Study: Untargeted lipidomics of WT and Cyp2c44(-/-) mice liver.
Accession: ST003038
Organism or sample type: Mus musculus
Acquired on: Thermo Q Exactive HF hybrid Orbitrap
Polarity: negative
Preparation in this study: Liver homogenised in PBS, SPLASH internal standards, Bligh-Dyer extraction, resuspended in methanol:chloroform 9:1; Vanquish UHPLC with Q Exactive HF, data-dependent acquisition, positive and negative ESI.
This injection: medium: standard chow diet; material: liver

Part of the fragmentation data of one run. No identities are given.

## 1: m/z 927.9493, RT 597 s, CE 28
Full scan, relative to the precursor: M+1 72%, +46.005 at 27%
103.1060 (22), 281.2481 (27), 397.7682 (18), 425.0769 (19), 461.7448 (20), 494.3190 (18), 927.9493 (999)

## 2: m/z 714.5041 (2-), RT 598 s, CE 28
138.0240 (61), 152.9959 (232), 216.5970 (55), 255.2335 (999), 256.2354 (162), 279.2332 (636), 280.2367 (77), 281.2501 (611), 282.2522 (125), 283.2645 (220), 300.9775 (231), 307.2645 (408), 308.2669 (74), 391.2252 (60), 445.9537 (55), 714.5032 (859), 1003.2385 (59), 1201.4017 (67)

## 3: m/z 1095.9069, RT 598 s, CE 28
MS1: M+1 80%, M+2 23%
78.9587 (519), 168.0437 (462), 217.2149 (56), 255.2335 (370), 281.2492 (299), 283.2637 (136), 751.6219 (132), 753.6284 (291), 779.6402 (310), 780.6415 (50), 1035.8854 (999), 1036.8893 (192), 1095.9030 (98)

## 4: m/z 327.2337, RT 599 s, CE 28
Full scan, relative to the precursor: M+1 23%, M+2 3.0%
59.0141 (305), 281.2488 (393), 283.2434 (999), 309.2444 (263)

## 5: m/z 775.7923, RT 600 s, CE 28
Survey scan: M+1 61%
59.0139 (369), 216.1485 (115), 216.1678 (159), 300.9798 (98), 506.5593 (81), 775.7933 (999)

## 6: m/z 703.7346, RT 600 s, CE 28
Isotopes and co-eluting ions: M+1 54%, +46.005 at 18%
165.1021 (28), 208.2116 (29), 505.5912 (29), 703.7349 (999)

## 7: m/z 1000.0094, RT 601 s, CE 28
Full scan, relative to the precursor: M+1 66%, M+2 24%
72.9713 (15), 111.1122 (27), 153.0860 (17), 217.9510 (19), 238.0865 (16), 318.2820 (16), 355.9183 (16), 452.7184 (20), 481.0945 (17), 599.4066 (15), 616.1116 (19), 875.1624 (19), 939.9617 (24), 981.9964 (91), 1000.0038 (999)

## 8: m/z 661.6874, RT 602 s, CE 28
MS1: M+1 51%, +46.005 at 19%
62.9251 (26), 85.9742 (25), 215.1921 (73), 300.9589 (44), 327.1254 (26), 475.1373 (29), 612.2955 (25), 661.6871 (999)

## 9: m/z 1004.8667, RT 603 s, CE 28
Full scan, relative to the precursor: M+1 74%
83.9582 (57), 219.8045 (53), 283.2430 (133), 300.9498 (155), 312.1412 (57), 327.2339 (999), 328.2372 (79), 352.3613 (52), 810.6039 (52), 915.8775 (63)

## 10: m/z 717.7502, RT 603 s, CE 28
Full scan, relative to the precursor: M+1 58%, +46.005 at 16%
76.8919 (41), 145.0078 (36), 217.2122 (89), 717.7508 (999)

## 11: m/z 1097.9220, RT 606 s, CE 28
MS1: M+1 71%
78.9587 (536), 168.0434 (536), 255.2332 (192), 283.2647 (664), 284.2682 (35), 753.6295 (594), 754.6346 (78), 771.6434 (24), 781.6606 (201), 782.6584 (27), 1037.9010 (999), 1038.9036 (194)

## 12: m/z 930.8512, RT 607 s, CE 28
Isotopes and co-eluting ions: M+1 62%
71.9889 (22), 83.9651 (21), 163.8880 (22), 246.7924 (20), 253.2158 (31), 255.2332 (999), 256.2371 (71), 279.2328 (30), 281.2496 (212), 283.2648 (74), 300.9738 (80), 450.3157 (20)

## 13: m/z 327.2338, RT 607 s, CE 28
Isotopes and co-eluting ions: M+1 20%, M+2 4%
59.0141 (585), 281.2488 (550), 283.2433 (999), 309.2435 (307)

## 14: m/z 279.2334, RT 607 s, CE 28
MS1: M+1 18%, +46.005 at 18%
217.2061 (27), 279.2334 (999)

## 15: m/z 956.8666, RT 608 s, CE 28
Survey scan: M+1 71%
67.0231 (49), 181.7866 (55), 279.2334 (999), 281.2490 (652), 283.2652 (191), 286.9712 (49), 300.9782 (158), 401.1319 (61), 562.2544 (53), 646.1443 (50), 813.1633 (51), 875.8496 (50)

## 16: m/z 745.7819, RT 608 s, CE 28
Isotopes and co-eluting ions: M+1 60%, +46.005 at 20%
300.9496 (44), 300.9894 (42), 332.8487 (24), 403.8491 (22), 600.9373 (22), 745.7827 (999)

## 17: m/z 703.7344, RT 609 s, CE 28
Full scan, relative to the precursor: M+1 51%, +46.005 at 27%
88.0595 (19), 93.9927 (21), 120.9155 (20), 153.0735 (18), 300.9727 (73), 363.8779 (24), 425.7555 (19), 703.7345 (999)

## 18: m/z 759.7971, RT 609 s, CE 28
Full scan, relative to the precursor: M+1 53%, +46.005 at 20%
102.0182 (35), 300.9413 (80), 300.9816 (120), 351.1071 (37), 759.7972 (999)

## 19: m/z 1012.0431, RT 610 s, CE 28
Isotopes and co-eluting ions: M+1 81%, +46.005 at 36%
85.9518 (13), 103.9918 (13), 217.2193 (26), 300.9707 (24), 1012.0419 (999)

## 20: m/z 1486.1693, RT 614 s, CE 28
120.9700 (65), 122.9855 (138), 138.9804 (154), 164.9965 (107), 234.1042 (123), 235.1098 (117), 241.0119 (953), 242.0152 (68), 276.1136 (216), 343.1681 (91), 396.1579 (109), 1324.1152 (192), 1325.1135 (999), 1326.1135 (135), 1366.1333 (122), 1367.1281 (869), 1368.1301 (141), 1469.1653 (338)

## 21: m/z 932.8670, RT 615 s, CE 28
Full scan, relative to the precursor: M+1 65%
255.2333 (999), 256.2362 (39), 283.2647 (488), 932.8664 (34)

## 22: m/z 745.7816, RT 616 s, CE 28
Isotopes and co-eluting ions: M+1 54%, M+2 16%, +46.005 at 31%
60.0668 (24), 281.2489 (25), 300.9807 (90), 323.0557 (28), 394.8755 (28), 447.9175 (28), 460.2679 (27), 745.7822 (999)

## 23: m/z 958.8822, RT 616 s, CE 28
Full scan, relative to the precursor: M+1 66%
83.9576 (77), 258.7582 (69), 281.2489 (805), 283.2645 (999), 300.9455 (163), 300.9843 (146), 331.8660 (74), 576.7639 (77)

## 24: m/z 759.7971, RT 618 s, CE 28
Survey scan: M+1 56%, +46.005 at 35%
217.2102 (76), 348.3735 (43), 359.9156 (38), 759.7987 (999)

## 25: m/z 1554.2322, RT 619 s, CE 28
122.9853 (87), 165.0324 (86), 172.8012 (152), 216.1231 (91), 234.1026 (149), 241.0119 (999), 275.1054 (115), 276.1136 (251), 285.0385 (96), 396.1546 (141), 1392.1705 (143), 1393.1787 (968), 1394.1904 (141), 1434.1992 (96), 1435.1919 (939), 1436.2065 (103), 1537.2109 (315), 1554.2534 (496)

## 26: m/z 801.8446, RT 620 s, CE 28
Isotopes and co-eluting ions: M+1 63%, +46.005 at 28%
78.0756 (21), 168.0432 (25), 217.2197 (42), 255.2330 (329), 277.1572 (22), 279.2335 (999), 279.2682 (48), 445.9620 (23), 463.2058 (21), 613.2880 (22), 742.5407 (427), 801.8451 (705)

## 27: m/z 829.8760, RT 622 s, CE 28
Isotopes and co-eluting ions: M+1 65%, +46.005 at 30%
60.9737 (28), 78.9587 (40), 215.7885 (36), 254.2517 (31), 279.2336 (544), 281.2498 (53), 283.2643 (182), 300.9763 (44), 329.6951 (28), 549.1672 (35), 568.3325 (31), 756.6489 (33), 769.5663 (99), 770.5751 (293), 829.8765 (999)

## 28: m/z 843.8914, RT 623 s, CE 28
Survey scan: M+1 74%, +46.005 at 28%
61.9880 (46), 161.1964 (48), 213.0358 (47), 217.2091 (76), 217.2318 (47), 300.9539 (55), 385.0901 (43), 445.2577 (45), 680.9686 (45), 843.8909 (999)

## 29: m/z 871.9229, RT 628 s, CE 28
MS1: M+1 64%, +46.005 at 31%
96.8812 (28), 288.9081 (27), 300.9734 (112), 871.9236 (999)

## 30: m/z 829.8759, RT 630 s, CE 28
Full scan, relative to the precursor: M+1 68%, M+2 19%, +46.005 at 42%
58.9654 (25), 78.9587 (34), 118.8345 (23), 168.0430 (27), 215.8019 (44), 255.2310 (33), 279.2334 (499), 280.2368 (30), 281.2490 (69), 283.2648 (162), 300.9807 (33), 769.5600 (67), 770.5677 (256), 829.8766 (999)

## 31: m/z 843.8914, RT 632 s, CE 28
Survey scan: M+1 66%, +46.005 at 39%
126.0511 (38), 144.1306 (40), 217.2224 (52), 414.4798 (42), 594.6143 (34), 657.2889 (45), 663.3398 (39), 706.0246 (39), 843.8893 (999)

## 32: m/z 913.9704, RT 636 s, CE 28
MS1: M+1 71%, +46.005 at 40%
195.8309 (24), 216.8835 (44), 216.9046 (28), 300.9698 (27), 681.0930 (25), 851.3541 (22), 913.9704 (999)

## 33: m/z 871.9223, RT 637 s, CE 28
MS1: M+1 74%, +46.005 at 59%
112.9858 (82), 142.0092 (35), 176.0610 (29), 300.9576 (110), 565.6635 (34), 871.9219 (999)

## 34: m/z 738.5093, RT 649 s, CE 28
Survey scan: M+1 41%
147.0122 (99), 255.2336 (782), 279.2329 (180), 295.8649 (115), 300.9546 (362), 303.2340 (999), 306.1550 (117), 307.9320 (107), 507.5121 (137), 508.3124 (117), 738.5045 (845)

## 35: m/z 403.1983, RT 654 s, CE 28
65.8820 (286), 67.9928 (320), 87.0092 (355), 99.0458 (340), 105.0843 (306), 112.9856 (688), 122.9938 (346), 174.8357 (318), 300.9826 (819), 372.8298 (392), 403.1937 (999)

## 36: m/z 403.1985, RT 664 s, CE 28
57.0347 (518), 59.0140 (731), 71.0125 (472), 87.0089 (846), 97.0656 (666), 99.0452 (691), 112.9855 (999), 143.0714 (500), 192.8345 (470), 217.2286 (771), 271.7316 (568), 403.1993 (869)

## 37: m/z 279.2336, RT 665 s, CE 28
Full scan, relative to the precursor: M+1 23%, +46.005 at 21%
216.2262 (38), 279.2332 (999)

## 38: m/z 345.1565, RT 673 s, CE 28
54.8925 (183), 57.0348 (250), 59.0141 (338), 87.0086 (592), 112.9857 (520), 143.0710 (244), 215.0463 (546), 226.0876 (190), 231.0864 (231), 276.9493 (235), 300.9566 (443), 345.1552 (999)

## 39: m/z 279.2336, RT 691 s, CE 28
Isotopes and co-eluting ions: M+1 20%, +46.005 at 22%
139.0128 (20), 279.2334 (999)

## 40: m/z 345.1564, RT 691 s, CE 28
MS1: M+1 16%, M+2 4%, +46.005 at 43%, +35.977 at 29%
57.0347 (225), 59.0141 (266), 68.9948 (245), 87.0090 (416), 112.9861 (552), 143.0722 (184), 145.0529 (193), 197.8405 (164), 217.9874 (316), 274.9452 (156), 345.1558 (999)

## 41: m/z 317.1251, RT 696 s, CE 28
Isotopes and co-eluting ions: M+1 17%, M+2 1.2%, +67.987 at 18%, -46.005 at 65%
57.0348 (425), 59.0140 (385), 69.0335 (206), 73.0289 (213), 87.0087 (748), 87.0447 (185), 99.0453 (719), 131.0354 (260), 139.0765 (227), 143.0715 (386), 215.8038 (410), 271.1186 (999), 300.9622 (250), 317.1223 (849)

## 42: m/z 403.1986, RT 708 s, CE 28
57.0346 (317), 59.0140 (454), 68.9947 (585), 87.0086 (547), 97.0663 (275), 112.9855 (999), 216.9684 (480), 300.9674 (399), 312.9386 (287), 317.2858 (331), 403.1980 (559)

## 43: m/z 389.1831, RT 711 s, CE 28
68.9951 (338), 87.0090 (415), 99.0459 (354), 112.9861 (999), 260.1297 (355), 300.9554 (575), 389.1836 (616)

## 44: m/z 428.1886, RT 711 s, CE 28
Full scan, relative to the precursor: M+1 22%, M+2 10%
57.0350 (130), 66.9626 (101), 68.9949 (490), 73.0286 (146), 112.9865 (999), 120.9009 (129), 217.2372 (238)

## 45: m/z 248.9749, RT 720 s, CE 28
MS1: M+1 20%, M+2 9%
68.9949 (59), 96.9603 (126), 101.8790 (35), 112.9860 (379), 129.9353 (35), 151.0073 (999), 154.9740 (200), 214.7971 (80), 230.9647 (53), 248.9746 (554)

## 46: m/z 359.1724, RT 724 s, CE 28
57.0348 (633), 59.0142 (810), 68.9275 (260), 68.9949 (590), 73.0875 (259), 85.9690 (251), 87.0091 (999), 99.0455 (555), 112.9862 (941), 188.9268 (381), 300.9611 (348), 313.1684 (539), 359.1726 (721)

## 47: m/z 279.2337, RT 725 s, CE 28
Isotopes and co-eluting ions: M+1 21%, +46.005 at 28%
92.9281 (21), 279.2334 (999)

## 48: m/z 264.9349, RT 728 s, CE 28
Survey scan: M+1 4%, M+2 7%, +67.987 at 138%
96.9608 (42), 112.9860 (999), 207.0871 (69), 217.2435 (60)

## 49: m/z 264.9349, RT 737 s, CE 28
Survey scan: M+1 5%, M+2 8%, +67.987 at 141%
58.9146 (32), 112.9860 (999), 214.1124 (150)

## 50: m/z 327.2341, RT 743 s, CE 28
57.0347 (186), 59.0141 (298), 87.0088 (221), 112.9860 (183), 174.9559 (127), 246.8542 (110), 281.2481 (331), 283.2432 (432), 327.2302 (999)

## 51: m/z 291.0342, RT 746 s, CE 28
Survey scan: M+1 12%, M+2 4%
68.9949 (323), 70.8820 (44), 112.9860 (999), 138.1839 (37), 217.2473 (60)

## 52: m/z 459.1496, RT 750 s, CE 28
59.0142 (84), 61.9883 (94), 68.9949 (422), 112.9860 (999), 243.9361 (73), 265.1120 (73), 314.7343 (72)

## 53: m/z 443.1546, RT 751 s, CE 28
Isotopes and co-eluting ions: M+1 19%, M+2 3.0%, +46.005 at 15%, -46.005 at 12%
68.9950 (341), 68.9985 (54), 94.1299 (50), 100.0662 (52), 112.9860 (999), 213.1765 (261), 300.9515 (96), 300.9836 (68)

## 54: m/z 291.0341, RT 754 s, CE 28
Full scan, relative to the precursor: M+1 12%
68.9949 (300), 112.9859 (999), 129.8717 (29), 214.2281 (107)

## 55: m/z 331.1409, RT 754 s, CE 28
59.0141 (420), 68.9950 (426), 87.0087 (462), 99.0457 (298), 112.9857 (999), 213.2539 (683), 300.9586 (416), 331.1384 (423)

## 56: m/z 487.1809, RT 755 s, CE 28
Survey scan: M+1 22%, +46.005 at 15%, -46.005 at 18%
68.9949 (285), 112.9859 (999), 198.8061 (49), 217.2475 (94)

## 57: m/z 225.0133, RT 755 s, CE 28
68.9949 (310), 71.0496 (27), 87.0088 (45), 112.9860 (999), 137.0961 (43), 138.1762 (32), 181.1618 (27), 217.2375 (31)

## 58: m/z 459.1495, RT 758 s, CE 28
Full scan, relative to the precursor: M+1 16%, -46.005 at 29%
61.9882 (83), 68.9949 (311), 71.9903 (60), 79.9251 (58), 86.0510 (64), 87.0090 (75), 112.9859 (999), 120.9154 (77), 123.9895 (53), 175.8598 (64), 186.9274 (55), 217.2584 (88), 224.8338 (76), 300.9608 (90)

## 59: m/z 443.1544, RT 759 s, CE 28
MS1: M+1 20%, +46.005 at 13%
68.9948 (347), 112.9860 (999), 213.1786 (305), 300.9734 (131)

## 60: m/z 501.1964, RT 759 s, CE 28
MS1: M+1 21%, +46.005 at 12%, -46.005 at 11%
68.9949 (468), 112.9861 (999), 151.1774 (55), 157.0151 (68), 192.2356 (56), 300.9799 (90)

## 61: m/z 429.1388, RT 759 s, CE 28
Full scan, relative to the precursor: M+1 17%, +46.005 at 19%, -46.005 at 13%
68.9950 (357), 82.0455 (67), 112.9861 (999), 217.2580 (119), 300.9566 (77)

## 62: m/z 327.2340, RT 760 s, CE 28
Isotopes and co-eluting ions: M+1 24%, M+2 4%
57.0345 (281), 59.0141 (713), 112.9855 (330), 138.8809 (261), 170.9327 (268), 174.9556 (429), 217.2417 (402), 217.2630 (325), 238.0156 (254), 281.2483 (763), 283.2430 (999), 300.9726 (274)

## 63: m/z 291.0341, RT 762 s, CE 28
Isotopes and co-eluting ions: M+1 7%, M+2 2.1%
68.9949 (302), 88.1459 (29), 90.7470 (35), 110.7739 (33), 112.9860 (999), 183.5718 (36)

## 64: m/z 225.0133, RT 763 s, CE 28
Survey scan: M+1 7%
57.0347 (23), 68.9948 (319), 87.0084 (33), 106.0098 (23), 112.9860 (999), 137.0974 (28), 144.1731 (22), 163.1121 (36), 181.0872 (30), 181.1233 (36), 216.9230 (47)

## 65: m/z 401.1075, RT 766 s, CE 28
51.0378 (58), 61.9879 (63), 68.9949 (258), 100.9342 (69), 112.9859 (999), 213.2531 (214), 267.9348 (68), 300.9667 (167)

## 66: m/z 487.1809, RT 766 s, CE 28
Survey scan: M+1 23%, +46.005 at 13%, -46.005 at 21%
68.2812 (67), 68.9949 (352), 112.9859 (999), 216.6891 (142), 300.9624 (97)

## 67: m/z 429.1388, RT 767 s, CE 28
68.9949 (534), 85.0478 (78), 87.0091 (89), 112.9862 (999), 174.9533 (99), 201.9011 (98), 212.9446 (333), 212.9695 (172), 240.7843 (91), 300.9767 (190)

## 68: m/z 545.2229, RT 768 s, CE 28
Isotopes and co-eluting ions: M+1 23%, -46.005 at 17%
68.9949 (344), 85.0030 (56), 112.9860 (999), 115.9218 (59), 215.8744 (95), 300.9629 (89)

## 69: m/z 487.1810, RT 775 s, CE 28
68.9949 (316), 99.0458 (53), 112.9860 (999), 143.8297 (69), 161.0873 (65), 170.0312 (63), 203.0631 (57), 217.2591 (80), 287.3056 (59), 300.9689 (88), 372.1563 (56)

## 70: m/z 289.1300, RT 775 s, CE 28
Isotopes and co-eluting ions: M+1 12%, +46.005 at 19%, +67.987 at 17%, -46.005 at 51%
57.0346 (500), 59.0139 (389), 68.9949 (486), 87.0087 (547), 112.9856 (802), 113.0611 (358), 130.9836 (217), 172.8837 (208), 174.9564 (446), 289.1278 (999)

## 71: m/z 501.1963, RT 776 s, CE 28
63.0463 (50), 68.9947 (342), 109.1278 (54), 112.9860 (999), 213.1833 (76), 468.7921 (59)

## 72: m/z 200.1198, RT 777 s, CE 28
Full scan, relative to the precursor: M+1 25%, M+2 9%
59.0140 (39), 87.0089 (125), 99.9259 (53), 113.0610 (60), 116.9289 (87), 139.1131 (98), 156.1109 (34), 157.0875 (36), 170.0723 (43), 183.1021 (38), 200.1195 (999)

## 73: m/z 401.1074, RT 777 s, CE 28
68.9947 (309), 76.9962 (76), 99.0449 (92), 99.9260 (81), 112.9861 (999), 120.9261 (82), 217.2539 (153), 245.8582 (84)

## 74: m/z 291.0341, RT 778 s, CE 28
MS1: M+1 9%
68.9949 (219), 70.9889 (45), 82.8746 (40), 112.9860 (999), 217.2539 (46), 245.1019 (66)
